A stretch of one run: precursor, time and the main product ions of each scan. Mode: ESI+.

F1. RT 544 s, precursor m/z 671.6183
peak_list <- data.frame(mz = c(57.0729, 85.0647, 239.2370, 240.2365, 356.2896, 369.2995, 370.3036, 383.3163, 384.3178, 396.0605, 397.0473, 397.3312, 398.3343, 411.3451, 412.3483, 537.4881, 538.4866, 551.4985, 552.5058, 552.9810, 565.5170, 566.5195, 580.5095, 580.5395),
  intensity = c(1, 1, 3, 4, 1, 3, 4, 9, 9, 1, 1, 69, 100, 2, 3, 1, 4, 15, 91, 1, 2, 17, 1, 2))

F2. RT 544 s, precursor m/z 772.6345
peak_list <- data.frame(mz = c(184.0739, 261.2263, 336.3297, 337.2682, 339.2854, 425.3847, 472.3468, 473.3499, 473.3754, 475.3766, 477.3957, 479.4122, 489.3937, 501.3887, 571.4642, 571.4768, 573.4900, 585.4865, 597.4929, 599.5006, 601.5120, 604.5403, 605.5254, 617.5013, 739.5648, 754.6165, 755.6148, 772.6393),
  intensity = c(1, 1, 2, 4, 5, 2, 1, 2, 3, 13, 3, 2, 2, 3, 2, 1, 9, 2, 4, 24, 13, 1, 2, 3, 4, 2, 8, 100))

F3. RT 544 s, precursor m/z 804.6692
peak_list <- data.frame(mz = c(311.2642, 313.2810, 505.3941, 507.3888, 507.4106, 521.4567, 531.4062, 533.4155, 545.4564, 547.4727, 549.4788, 550.4855, 559.4483, 573.4849, 573.7013, 575.5048, 576.5071, 577.5010, 587.5055, 601.5153, 603.5180, 603.5457, 619.5637, 663.6135, 689.6379, 689.6819, 787.6407, 804.6703),
  intensity = c(1, 1, 2, 1, 2, 2, 2, 2, 3, 18, 3, 2, 1, 49, 1, 37, 1, 2, 1, 56, 1, 1, 2, 2, 4, 1, 8, 100))

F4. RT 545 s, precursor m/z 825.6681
peak_list <- data.frame(mz = c(59.0664, 313.2722, 522.4710, 523.4612, 524.4659, 534.4513, 535.4813, 536.4755, 538.4958, 547.4606, 548.4682, 549.4896, 550.4911, 551.4503, 552.4800, 552.5013, 562.4867, 563.5061, 564.4954, 564.5160, 577.5248, 578.5166, 631.5707, 790.6751, 790.7212, 808.6793, 808.7094, 825.6708),
  intensity = c(3, 3, 6, 4, 14, 11, 8, 15, 9, 3, 4, 16, 39, 8, 5, 6, 7, 5, 4, 4, 4, 4, 5, 2, 9, 12, 7, 100))

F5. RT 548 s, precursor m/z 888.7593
peak_list <- data.frame(mz = c(243.2104, 261.2215, 279.2327, 337.2737, 339.2905, 523.4473, 549.4873, 571.4693, 573.4860, 574.4881, 575.5010, 577.5123, 589.4797, 590.4840, 591.4929, 597.4858, 599.5007, 601.5158, 603.5314, 615.4936, 616.4970, 617.5113, 835.7137, 853.7241, 870.7460, 871.7300, 888.7581),
  intensity = c(1, 3, 1, 1, 1, 1, 1, 10, 13, 1, 35, 2, 21, 4, 12, 15, 10, 18, 4, 7, 1, 15, 7, 100, 1, 9, 61))

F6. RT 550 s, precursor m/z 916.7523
peak_list <- data.frame(mz = c(263.2365, 337.2734, 339.2894, 543.4786, 573.4816, 576.5088, 597.4887, 598.4883, 599.4994, 600.5052, 601.5170, 602.5226, 603.5239, 616.4895, 617.5101, 618.5121, 619.5259, 717.6707, 858.6876, 863.7369, 880.7429, 881.7516, 891.7093, 899.7661),
  intensity = c(1, 9, 6, 2, 1, 1, 1, 3, 19, 2, 56, 4, 6, 1, 24, 2, 16, 1, 1, 3, 2, 100, 1, 27))

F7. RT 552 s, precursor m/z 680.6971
peak_list <- data.frame(mz = c(59.0632, 381.2975, 383.3096, 383.3174, 407.3126, 409.3253, 439.2019, 495.2666, 495.3044, 551.3273, 551.3479, 575.4899, 575.5173, 607.3818, 663.4499, 680.6953),
  intensity = c(6, 1, 3, 1, 6, 3, 6, 17, 2, 24, 1, 1, 5, 36, 100, 40))

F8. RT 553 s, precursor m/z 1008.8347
peak_list <- data.frame(mz = c(195.0377, 264.2682, 399.2758, 427.3012, 534.5258, 546.5231, 547.4734, 548.5422, 564.5358, 574.5503, 582.5348, 590.5504, 592.5695, 610.5777, 814.6600, 923.7124, 923.7405, 948.6948, 950.7294, 950.7750, 990.8292, 1008.8273),
  intensity = c(1, 4, 2, 3, 2, 15, 1, 2, 10, 2, 1, 2, 5, 2, 2, 2, 2, 2, 1, 1, 100, 69))

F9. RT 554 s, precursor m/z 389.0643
peak_list <- data.frame(mz = c(116.9687, 134.9793, 152.9884, 159.0146, 195.0366, 310.9977, 329.0041, 371.0551, 389.0645),
  intensity = c(33, 5, 2, 1, 100, 1, 1, 18, 5))

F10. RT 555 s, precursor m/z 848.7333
peak_list <- data.frame(mz = c(221.1872, 313.2710, 535.4579, 537.4885, 547.4608, 548.4645, 549.4485, 549.4877, 551.4617, 561.4851, 563.4615, 563.4926, 574.4883, 575.4821, 576.5067, 577.4831, 589.4828, 591.5044, 603.5127, 663.6181, 785.6411, 813.7183, 830.7095, 830.7388, 831.7080, 848.7264),
  intensity = c(1, 1, 1, 1, 1, 1, 9, 2, 23, 5, 1, 2, 2, 79, 5, 14, 6, 1, 2, 3, 1, 2, 1, 1, 10, 100))

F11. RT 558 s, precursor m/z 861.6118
peak_list <- data.frame(mz = c(195.0358, 532.5048, 548.4738, 549.4836, 550.4899, 552.4932, 561.4516, 562.4510, 563.4626, 564.4728, 574.4856, 575.4897, 575.5148, 576.5068, 577.5149, 578.5187, 587.4634, 588.4672, 589.4800, 590.4818, 616.4959, 676.6217, 676.6419, 826.6983, 843.6983, 844.7043, 844.7554, 861.6167),
  intensity = c(58, 9, 20, 25, 44, 10, 12, 19, 17, 25, 21, 12, 17, 44, 11, 19, 40, 80, 24, 34, 16, 12, 12, 14, 13, 100, 9, 32))

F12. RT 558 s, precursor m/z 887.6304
peak_list <- data.frame(mz = c(116.9687, 195.0362, 259.2054, 277.2165, 278.2193, 572.4691, 573.4852, 574.4906, 575.5007, 576.5036, 577.5222, 587.4646, 588.4695, 589.4805, 590.4820, 591.4960, 596.4695, 601.5134, 602.5217, 613.4779, 614.4830, 615.5004, 616.5007, 812.6865, 852.7101, 869.7155, 870.7219, 887.6260),
  intensity = c(3, 71, 3, 10, 4, 4, 10, 15, 41, 62, 3, 10, 19, 25, 43, 3, 5, 4, 7, 36, 71, 12, 24, 3, 32, 7, 100, 35))

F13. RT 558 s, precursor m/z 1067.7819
peak_list <- data.frame(mz = c(116.9685, 134.9803, 184.0702, 195.0359, 196.0393, 197.0406, 780.5543, 872.7033, 872.7160, 873.7095, 873.7585, 1049.7609, 1049.8383, 1050.8708, 1067.7754),
  intensity = c(4, 1, 1, 60, 2, 1, 2, 1, 1, 11, 1, 2, 1, 1, 100))

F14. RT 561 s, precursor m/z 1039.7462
peak_list <- data.frame(mz = c(116.9681, 134.9810, 152.9918, 195.0364, 308.2916, 336.3250, 338.3416, 364.3611, 366.3776, 577.5244, 587.5389, 599.4779, 599.5030, 601.5163, 603.5305, 604.5525, 617.4990, 617.5841, 618.5144, 619.5121, 726.5428, 740.5381, 756.5770, 845.7100, 863.7330, 881.7603, 1022.8463, 1039.7474),
  intensity = c(3, 1, 1, 52, 3, 1, 5, 1, 1, 1, 2, 1, 5, 4, 4, 1, 2, 2, 1, 1, 1, 2, 1, 15, 2, 3, 12, 100))

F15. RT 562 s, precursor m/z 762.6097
peak_list <- data.frame(mz = c(135.1172, 237.2215, 245.2269, 263.2361, 265.2528, 311.2582, 337.2738, 435.3452, 437.3604, 463.3764, 465.3923, 467.4073, 489.3920, 491.4076, 493.4246, 517.4222, 519.4401, 521.4526, 545.4521, 547.4693, 573.4843, 575.5004, 601.5162, 629.5469, 680.6154, 727.6177, 745.6292, 760.1998),
  intensity = c(2, 2, 2, 6, 2, 2, 2, 8, 3, 62, 100, 5, 31, 83, 5, 12, 11, 5, 10, 22, 64, 48, 57, 15, 3, 3, 20, 3))

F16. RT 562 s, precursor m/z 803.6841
peak_list <- data.frame(mz = c(59.0638, 151.1118, 152.1151, 463.3823, 465.3910, 491.4108, 505.3829, 506.3906, 529.3912, 530.3887, 575.4971, 576.5008, 601.5145, 768.6247, 785.6308, 786.6241, 803.6761),
  intensity = c(14, 1, 1, 1, 1, 1, 2, 2, 2, 5, 8, 20, 1, 1, 1, 8, 100))

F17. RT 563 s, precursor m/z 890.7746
peak_list <- data.frame(mz = c(243.2110, 261.2206, 279.2314, 339.2870, 571.4683, 573.4846, 575.5003, 576.5041, 577.5140, 589.4795, 590.4825, 591.4935, 592.4983, 593.5040, 599.4999, 601.5150, 602.5171, 603.5305, 605.5403, 615.4932, 616.4971, 617.5078, 618.5156, 619.5173, 837.7253, 855.7379, 873.7422, 890.7684),
  intensity = c(2, 5, 3, 4, 2, 35, 23, 15, 65, 7, 12, 50, 11, 15, 21, 22, 4, 33, 2, 5, 14, 50, 5, 9, 11, 95, 25, 100))

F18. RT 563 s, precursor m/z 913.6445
peak_list <- data.frame(mz = c(195.0356, 277.2168, 339.2905, 576.4993, 578.5227, 595.4658, 596.4699, 598.4896, 599.4996, 600.5044, 601.5176, 602.5169, 603.5357, 604.5416, 613.4808, 614.4816, 615.4980, 616.4982, 617.5024, 618.5191, 640.4961, 838.6929, 877.7202, 878.7264, 895.7438, 896.7375, 909.7267, 913.6364),
  intensity = c(32, 4, 4, 5, 4, 4, 10, 11, 16, 27, 34, 67, 4, 5, 34, 63, 40, 68, 4, 4, 4, 5, 4, 52, 10, 100, 4, 12))

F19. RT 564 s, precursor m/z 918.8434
peak_list <- data.frame(mz = c(263.2374, 337.2721, 339.2889, 545.4871, 573.4845, 575.4990, 599.5003, 600.5033, 601.5147, 602.5184, 603.5312, 604.5341, 605.5378, 617.5078, 618.5124, 619.5256, 620.5270, 621.5361, 629.5444, 645.5423, 865.7539, 882.7517, 883.7668, 901.7813),
  intensity = c(1, 3, 12, 2, 1, 5, 3, 6, 57, 4, 54, 4, 5, 2, 3, 35, 1, 5, 2, 3, 5, 2, 100, 32))

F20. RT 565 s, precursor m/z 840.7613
peak_list <- data.frame(mz = c(313.2732, 521.4512, 523.4697, 542.4255, 543.4323, 549.4850, 551.5009, 552.5034, 553.5029, 566.4849, 567.4935, 568.4414, 569.4440, 573.4772, 574.4874, 575.4893, 577.5154, 579.5287, 805.7196, 823.7321),
  intensity = c(2, 1, 1, 1, 2, 97, 100, 1, 1, 3, 8, 1, 2, 1, 3, 2, 1, 1, 15, 19))

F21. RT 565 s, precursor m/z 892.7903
peak_list <- data.frame(mz = c(263.2370, 265.2522, 313.2721, 339.2897, 549.4819, 573.4852, 574.4863, 575.5002, 576.5057, 577.5148, 578.5190, 579.5224, 591.4946, 592.4958, 593.5046, 601.5148, 603.5306, 604.5370, 605.5385, 617.5129, 618.5104, 619.5198, 621.5326, 839.7394, 857.7512, 875.7624, 892.7834),
  intensity = c(2, 1, 2, 2, 1, 3, 1, 100, 2, 48, 5, 5, 2, 4, 8, 67, 51, 2, 3, 2, 5, 9, 2, 6, 78, 24, 51))

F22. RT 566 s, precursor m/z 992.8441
peak_list <- data.frame(mz = c(195.0331, 252.2695, 264.2672, 265.2541, 282.2809, 391.2856, 427.3040, 518.5331, 530.5291, 548.5339, 566.5469, 574.5385, 574.5602, 576.5699, 910.7274, 955.7889, 974.8308, 992.8383),
  intensity = c(1, 1, 8, 2, 1, 1, 2, 1, 5, 22, 4, 1, 1, 3, 2, 1, 100, 84))

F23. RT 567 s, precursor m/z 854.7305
peak_list <- data.frame(mz = c(59.0632, 245.1545, 537.4940, 549.4958, 551.4995, 552.5097, 557.4231, 559.4280, 563.5009, 565.5071, 565.5327, 575.5036, 577.5068, 577.5280, 581.4193, 581.4731, 583.4322, 599.4995, 601.5155, 609.4540, 609.4953, 627.5402, 819.6143, 819.6413, 819.7411, 837.6585, 837.7353, 851.9475),
  intensity = c(4, 5, 6, 9, 62, 3, 11, 3, 30, 5, 3, 5, 3, 4, 7, 75, 6, 10, 9, 3, 4, 4, 3, 3, 6, 100, 8, 3))

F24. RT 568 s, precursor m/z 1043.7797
peak_list <- data.frame(mz = c(116.9694, 134.9793, 195.0361, 196.0406, 449.2854, 870.6437, 893.7150, 983.6294, 1025.8420, 1025.8861, 1043.7751),
  intensity = c(4, 1, 55, 2, 1, 1, 1, 1, 6, 1, 100))

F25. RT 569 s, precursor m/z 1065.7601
peak_list <- data.frame(mz = c(116.9679, 152.9893, 195.0362, 867.7270, 867.7561, 870.6853, 871.6405, 871.7286, 898.7559, 1005.5748, 1005.7689, 1030.8597, 1047.9067, 1048.8540, 1048.8831, 1065.7633),
  intensity = c(3, 1, 43, 1, 1, 1, 1, 22, 1, 1, 1, 2, 1, 1, 1, 100))

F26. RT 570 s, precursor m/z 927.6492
peak_list <- data.frame(mz = c(195.0351, 313.2763, 339.2920, 573.4895, 577.5085, 578.5206, 592.4944, 600.5059, 615.5378, 616.5314, 627.4836, 628.4766, 629.5050, 630.4956, 630.5219, 636.4980, 653.4758, 653.4983, 654.4943, 733.5284, 845.6633, 845.7068, 892.7042, 892.7220, 910.7430, 910.7817, 924.7455, 927.6542),
  intensity = c(100, 17, 12, 12, 36, 37, 11, 15, 14, 19, 22, 36, 19, 14, 20, 13, 17, 15, 52, 11, 26, 11, 18, 31, 31, 13, 13, 75))

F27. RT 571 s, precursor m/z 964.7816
peak_list <- data.frame(mz = c(201.1633, 575.5032, 599.5027, 601.5083, 603.5297, 615.4961, 617.5100, 619.4712, 619.5261, 631.5683, 645.4836, 647.5053, 649.5146, 651.5292, 653.5790, 665.5039, 667.5185, 669.4858, 691.5300, 781.7018, 882.7103, 905.7186, 929.7588, 929.8135, 947.7097, 947.7303, 947.7710, 964.7861),
  intensity = c(1, 1, 2, 6, 8, 1, 5, 7, 14, 2, 7, 1, 5, 1, 1, 8, 4, 2, 2, 2, 1, 1, 9, 1, 1, 2, 7, 100))

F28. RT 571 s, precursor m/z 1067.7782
peak_list <- data.frame(mz = c(116.9686, 184.0742, 195.0362, 196.0396, 364.3539, 366.3726, 392.3867, 561.5278, 587.5370, 782.6190, 784.6088, 872.7042, 873.7236, 873.8395, 1032.8660, 1050.8771, 1067.7749),
  intensity = c(2, 1, 42, 2, 1, 1, 1, 1, 1, 1, 1, 1, 12, 1, 1, 4, 100))

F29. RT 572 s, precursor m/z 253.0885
peak_list <- data.frame(mz = c(59.0634, 88.9380, 114.9528, 116.9690, 134.9796, 152.9900, 195.0363, 253.0892),
  intensity = c(39, 3, 2, 75, 6, 2, 100, 12))

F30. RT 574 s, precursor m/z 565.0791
peak_list <- data.frame(mz = c(116.9687, 195.0359, 237.0888, 268.9517, 295.0005, 310.9984, 329.0053, 353.0442, 371.0527, 565.0786),
  intensity = c(3, 26, 1, 3, 2, 4, 12, 4, 100, 4))

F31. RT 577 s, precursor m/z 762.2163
peak_list <- data.frame(mz = c(125.0004, 184.0762, 185.0772, 316.0698, 490.5189),
  intensity = c(11, 100, 40, 17, 29))

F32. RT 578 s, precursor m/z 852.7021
peak_list <- data.frame(mz = c(219.1736, 337.2729, 533.4584, 537.4828, 547.4730, 551.5027, 553.4135, 555.4420, 559.4785, 565.4811, 565.5111, 567.4360, 573.4809, 577.5113, 579.4922, 581.4570, 585.4809, 587.4995, 593.5065, 595.4598, 597.4858, 599.4955, 601.5120, 770.6284, 817.6581, 835.6795, 835.7420, 852.7007),
  intensity = c(1, 1, 3, 2, 5, 10, 1, 5, 1, 2, 1, 2, 2, 1, 33, 3, 1, 6, 3, 2, 3, 6, 2, 22, 2, 7, 2, 100))

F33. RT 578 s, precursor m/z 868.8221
peak_list <- data.frame(mz = c(313.2746, 549.4857, 550.4904, 551.5010, 553.5095, 569.4523, 570.4540, 571.4653, 572.4734, 573.4739, 574.4870, 575.4951, 576.5056, 577.5155, 578.5195, 579.5245, 593.5068, 594.5130, 595.5216, 596.4723, 597.4751, 598.4892, 599.4921, 600.5117, 601.5128, 833.7551, 851.6982, 851.7564),
  intensity = c(2, 7, 2, 77, 2, 3, 8, 14, 21, 25, 3, 3, 2, 100, 14, 25, 2, 4, 9, 9, 14, 4, 6, 2, 3, 16, 24, 19))

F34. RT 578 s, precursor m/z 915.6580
peak_list <- data.frame(mz = c(195.0364, 277.2162, 569.4515, 570.4545, 576.4986, 577.5172, 578.5258, 595.4693, 596.4703, 597.4844, 598.4891, 599.4965, 600.5023, 601.5137, 602.5191, 603.5316, 604.5309, 613.4841, 614.4828, 615.4955, 616.4991, 617.5107, 618.5110, 643.5212, 772.6117, 840.7222, 880.7402, 898.7442),
  intensity = c(25, 4, 6, 6, 4, 10, 4, 4, 8, 6, 10, 6, 8, 36, 61, 35, 57, 10, 14, 65, 100, 31, 49, 4, 4, 5, 39, 91))

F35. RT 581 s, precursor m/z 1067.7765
peak_list <- data.frame(mz = c(116.9690, 184.0781, 195.0361, 264.2706, 588.5551, 588.5726, 606.5787, 614.5900, 616.5931, 621.6067, 634.6080, 640.6222, 641.6355, 654.6456, 667.6622, 872.6734, 872.7231, 873.6882, 873.8088, 1007.7226, 1032.8715, 1048.9003, 1049.8942, 1050.8779, 1050.9315, 1064.3488, 1064.3875, 1067.7729),
  intensity = c(4, 1, 58, 1, 2, 1, 3, 3, 1, 1, 2, 1, 1, 1, 1, 4, 1, 20, 1, 1, 46, 2, 4, 17, 2, 1, 1, 100))

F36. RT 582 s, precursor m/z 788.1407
peak_list <- data.frame(mz = c(59.0657, 184.0722, 185.0794, 264.2699, 453.3736, 488.4778, 490.4853, 523.4692, 549.4826, 551.4875, 551.5074, 603.5248, 603.5456, 770.7321),
  intensity = c(3, 69, 5, 5, 21, 7, 100, 8, 16, 8, 8, 8, 8, 88))

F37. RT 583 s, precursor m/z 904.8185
peak_list <- data.frame(mz = c(571.4662, 575.4999, 576.5007, 577.5137, 585.4815, 589.5143, 591.5258, 603.5309, 604.5045, 604.5339, 605.5104, 607.5240, 609.4871, 617.5085, 619.5248, 630.5144, 631.5249, 633.4874, 633.5349, 822.6583, 887.7607),
  intensity = c(3, 12, 2, 8, 2, 8, 16, 36, 1, 2, 100, 12, 1, 14, 7, 1, 33, 1, 4, 19, 26))

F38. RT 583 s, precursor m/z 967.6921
peak_list <- data.frame(mz = c(116.9684, 195.0363, 201.1632, 267.2036, 337.2731, 338.2786, 386.2801, 621.4803, 622.4901, 624.4958, 645.4808, 646.4815, 647.4949, 648.5033, 669.4805, 670.4871, 907.7101, 932.7153, 950.7264, 964.6074, 964.7326),
  intensity = c(4, 100, 1, 2, 6, 2, 2, 17, 30, 1, 2, 2, 14, 28, 4, 6, 2, 2, 13, 2, 2))

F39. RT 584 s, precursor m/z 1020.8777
peak_list <- data.frame(mz = c(195.0352, 196.0394, 264.2675, 427.3036, 558.5576, 576.5680, 586.5828, 594.5765, 602.5854, 604.5992, 620.5879, 630.6046, 1002.8607, 1020.8688),
  intensity = c(8, 1, 7, 2, 4, 12, 2, 3, 5, 5, 2, 1, 88, 100))

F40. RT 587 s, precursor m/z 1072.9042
peak_list <- data.frame(mz = c(195.0355, 262.2524, 264.2684, 427.3049, 610.5919, 612.6060, 624.6284, 628.5964, 630.6132, 646.6060, 1054.8933, 1072.9012),
  intensity = c(2, 1, 3, 2, 2, 2, 1, 14, 5, 2, 74, 100))

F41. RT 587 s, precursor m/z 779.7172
peak_list <- data.frame(mz = c(479.4064, 480.4105, 481.4208, 482.4259, 492.4108, 494.4294, 505.4222, 506.4255, 507.4393, 508.4420, 519.4376, 520.4427, 521.4550, 522.4568, 524.4727, 533.4543, 534.4565, 536.4726, 548.4738, 550.4894, 561.4841, 562.4868, 564.5025, 575.5025, 576.5035, 578.5222, 590.5187, 604.5297),
  intensity = c(58, 91, 68, 100, 22, 24, 51, 94, 40, 69, 34, 67, 25, 43, 21, 28, 58, 33, 29, 17, 22, 73, 18, 22, 75, 22, 36, 77))

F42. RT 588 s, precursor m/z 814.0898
peak_list <- data.frame(mz = c(123.1165, 184.0742, 250.2530, 264.2713, 265.2671, 395.4132, 506.4189, 514.4991, 516.5067, 551.4882, 552.5057, 553.5060, 554.5060, 574.4933, 575.5093, 576.5035, 615.6221, 633.6292, 633.6601, 651.6390, 674.6412, 722.6713, 740.6887, 795.6826, 795.7253, 796.7390, 796.7728),
  intensity = c(14, 100, 18, 5, 7, 5, 5, 28, 52, 9, 23, 36, 19, 7, 5, 5, 10, 22, 5, 7, 5, 11, 28, 39, 13, 17, 9))

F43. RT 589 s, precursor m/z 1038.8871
peak_list <- data.frame(mz = c(264.2684, 574.5536, 577.5678, 590.5850, 602.5854, 604.5981, 620.5963, 630.6155, 638.5988, 648.6216, 738.6205, 739.6195, 844.6703, 844.8289, 874.6899, 1020.8713, 1021.8709, 1038.8781),
  intensity = c(5, 1, 1, 2, 14, 1, 18, 2, 1, 3, 4, 10, 3, 1, 3, 100, 7, 58))

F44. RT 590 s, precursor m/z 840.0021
peak_list <- data.frame(mz = c(227.1860, 239.2355, 521.4668, 524.4699, 547.4798, 548.4849, 548.5047, 549.4778, 550.4900, 551.4958, 552.4600, 552.5027, 565.4785, 566.4827, 566.5154, 576.5100, 577.5239, 578.5236, 579.5229, 580.5261, 593.5147, 594.5162, 762.5328, 774.5334, 804.7288, 822.0181, 822.7136, 822.8093),
  intensity = c(2, 2, 2, 6, 2, 2, 2, 3, 10, 14, 2, 42, 13, 18, 2, 4, 16, 54, 100, 97, 3, 3, 3, 11, 4, 3, 32, 4))

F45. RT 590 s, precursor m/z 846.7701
peak_list <- data.frame(mz = c(59.0628, 263.2006, 546.4513, 547.4592, 548.4697, 549.4758, 550.4784, 551.4884, 552.4942, 571.4632, 572.4686, 573.4728, 574.4855, 575.4898, 576.5045, 577.5082, 578.5129, 579.5060, 599.4878, 600.4955, 601.4995, 602.5038, 603.5171, 661.6099, 788.5985, 811.6943, 828.7032, 829.6915),
  intensity = c(6, 3, 7, 17, 30, 32, 11, 5, 2, 4, 5, 18, 22, 27, 10, 8, 3, 3, 4, 11, 9, 2, 6, 21, 2, 5, 3, 100))

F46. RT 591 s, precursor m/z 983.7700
peak_list <- data.frame(mz = c(59.0637, 184.0716, 195.0365, 196.0404, 546.5118, 597.4977, 602.5052, 649.5283, 684.5741, 788.6179, 789.6025, 789.6308, 793.7328, 821.6499, 843.7471, 898.6750, 901.6772, 915.6160, 923.6600, 966.7896),
  intensity = c(23, 4, 37, 4, 5, 6, 8, 4, 6, 6, 10, 4, 4, 7, 7, 9, 21, 5, 100, 10))

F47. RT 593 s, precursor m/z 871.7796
peak_list <- data.frame(mz = c(59.0635, 261.2200, 262.2241, 263.2345, 264.2385, 337.2726, 338.2762, 570.4548, 571.4648, 572.4702, 573.4797, 574.4857, 575.4911, 576.4951, 577.5049, 578.5099, 597.4789, 598.4856, 599.4932, 600.4984, 601.5073, 602.5142, 603.5219, 604.5250, 836.7081, 853.7148, 854.7194, 868.9434),
  intensity = c(3, 3, 3, 4, 2, 3, 2, 2, 15, 30, 69, 94, 46, 35, 6, 5, 9, 23, 52, 59, 10, 14, 6, 4, 10, 5, 100, 3))

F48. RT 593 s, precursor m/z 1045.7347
peak_list <- data.frame(mz = c(116.9685, 195.0358, 1045.7258),
  intensity = c(5, 100, 61))

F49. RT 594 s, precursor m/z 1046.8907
peak_list <- data.frame(mz = c(116.9674, 195.0356, 196.0387, 264.2680, 590.5853, 602.5814, 604.5993, 620.5918, 628.5991, 630.6140, 632.6297, 648.6215, 1028.8896, 1046.8829),
  intensity = c(1, 20, 2, 3, 1, 5, 1, 2, 1, 4, 1, 1, 1, 100))

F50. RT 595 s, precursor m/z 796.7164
peak_list <- data.frame(mz = c(494.4242, 495.4173, 495.4335, 496.4400, 497.4435, 498.4472, 499.4437, 520.4391, 521.4444, 522.4478, 523.4556, 524.4636, 525.4647, 548.4707, 549.4753, 550.4796, 551.4820, 552.4977, 553.4978, 576.5014, 577.5062, 578.5076, 579.5120, 581.5392, 606.5431, 607.5452, 779.6784, 796.7144),
  intensity = c(1, 1, 2, 4, 7, 6, 3, 3, 6, 11, 14, 9, 7, 3, 9, 13, 9, 4, 2, 1, 4, 8, 5, 1, 1, 1, 2, 100))

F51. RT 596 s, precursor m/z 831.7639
peak_list <- data.frame(mz = c(337.2736, 531.4386, 532.4421, 533.4549, 534.4586, 535.4691, 536.4722, 545.4537, 546.4561, 547.4701, 548.4715, 550.4869, 558.4536, 559.4703, 560.4717, 562.4872, 564.5054, 571.4719, 572.4716, 573.4841, 574.4874, 575.5005, 576.5032, 586.4880, 601.5173, 602.5173, 796.6875, 814.6913),
  intensity = c(7, 10, 15, 30, 54, 15, 26, 7, 12, 10, 19, 8, 18, 27, 60, 12, 8, 12, 24, 45, 100, 14, 36, 14, 8, 25, 8, 50))

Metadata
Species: Mus musculus
Health: control
Method: positive ion mode
Genotype: db/m control
Material: Sciatic Nerve
Project: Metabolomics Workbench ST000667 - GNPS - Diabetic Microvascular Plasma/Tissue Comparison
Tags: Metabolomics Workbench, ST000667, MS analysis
